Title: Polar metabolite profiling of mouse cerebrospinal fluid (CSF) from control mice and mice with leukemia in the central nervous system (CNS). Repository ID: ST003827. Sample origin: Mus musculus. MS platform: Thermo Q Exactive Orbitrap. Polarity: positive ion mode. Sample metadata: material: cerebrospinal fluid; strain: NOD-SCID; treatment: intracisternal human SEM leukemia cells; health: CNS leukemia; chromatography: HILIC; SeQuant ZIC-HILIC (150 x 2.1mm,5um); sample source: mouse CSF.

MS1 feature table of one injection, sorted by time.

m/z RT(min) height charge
231.097 16.83 9.2e5 -
173.092 16.83 8.8e5 -
143.081 16.83 8.0e5 -
207.073 16.83 7.5e5 -
144.065 16.83 6.9e5 -
219.097 16.83 4.0e5 -
89.107 16.83 4.0e5 -
189.087 16.83 3.4e5 -
267.095 16.83 3.3e5 -
185.127 16.83 2.0e5 -
74.099 16.83 1.7e5 -
187.107 16.83 1.6e5 -
237.195 16.83 1.4e5 -
203.223 16.86 1.1e6 1
215.222 16.86 1.4e5 -
202.068 16.89 3.0e5 -
250.050 16.89 2.5e5 -
146.165 16.91 1.2e6 1
144.065 16.91 6.0e5 -
188.175 16.94 5.4e5 -
166.084 16.94 1.6e5 -
122.006 16.94 1.3e5 -
144.927 16.97 4.5e5 -
140.971 16.97 4.0e5 -
226.936 16.97 3.0e5 -
120.972 16.97 2.3e5 -
358.879 16.97 2.0e5 -
234.076 17.00 2.5e6 -
128.947 17.00 1.9e6 -
186.944 17.00 4.2e5 -
180.964 17.00 3.9e5 -
202.921 17.00 2.2e5 -
212.032 17.02 9.8e5 -
166.975 17.02 2.5e5 -
286.927 17.02 1.9e5 -
250.891 17.02 1.6e5 -
292.907 17.05 2.9e5 -
283.957 17.05 2.8e5 -
316.187 17.05 1.6e5 -
128.945 17.07 6.0e5 -
226.904 17.07 5.0e5 -
294.872 17.07 4.0e5 -
172.979 17.07 3.3e5 -
334.864 17.07 3.1e5 -
140.068 17.07 2.8e5 -
235.080 17.07 2.3e5 -
488.868 17.10 6.0e5 -
801.311 17.10 3.5e5 -
274.786 17.10 3.3e5 -
398.871 17.10 1.8e5 -
234.929 17.13 1.3e6 -
128.913 17.13 1.3e6 -
442.899 17.13 9.1e5 -
332.868 17.13 7.7e5 -
128.969 17.13 5.8e5 -
866.722 17.13 4.7e5 -
181.008 17.13 4.3e5 -
298.921 17.13 3.8e5 -
719.801 17.13 2.8e5 -
727.818 17.15 2.1e6 -
541.818 17.15 1.6e6 -
605.790 17.15 1.4e6 -
274.924 17.15 1.0e6 -
169.949 17.15 1.0e6 -
615.811 17.15 9.7e5 -
274.922 17.15 9.7e5 -
404.885 17.15 8.6e5 -
773.754 17.15 6.9e5 -
721.775 17.15 6.7e5 -
539.845 17.15 6.1e5 -
772.283 17.15 5.4e5 -
150.997 17.15 4.8e5 -
731.760 17.15 4.7e5 -
876.773 17.15 3.6e5 -
128.940 17.15 3.5e5 -
315.905 17.15 3.3e5 -
140.959 17.15 3.2e5 -
401.896 17.15 2.3e5 -
89.416 17.15 1.9e5 -
477.844 17.15 1.8e5 -
296.953 17.15 1.8e5 -
186.912 17.15 1.8e5 -
102.974 17.18 7.8e5 -
398.839 17.18 6.7e5 -
918.265 17.18 6.0e5 -
85.076 17.18 2.1e5 -
274.935 17.21 1.4e6 -
740.782 17.21 1.1e6 -
104.008 17.21 8.8e5 -
709.781 17.21 8.3e5 -
887.266 17.21 5.2e5 -
660.777 17.21 4.8e5 -
890.709 17.21 4.4e5 -
72.758 17.21 4.0e5 -
504.804 17.21 3.3e5 -
382.903 17.21 3.3e5 -
137.071 17.21 2.6e5 -
762.795 17.21 2.3e5 -
196.940 17.21 1.6e5 -
813.773 17.23 1.9e6 1
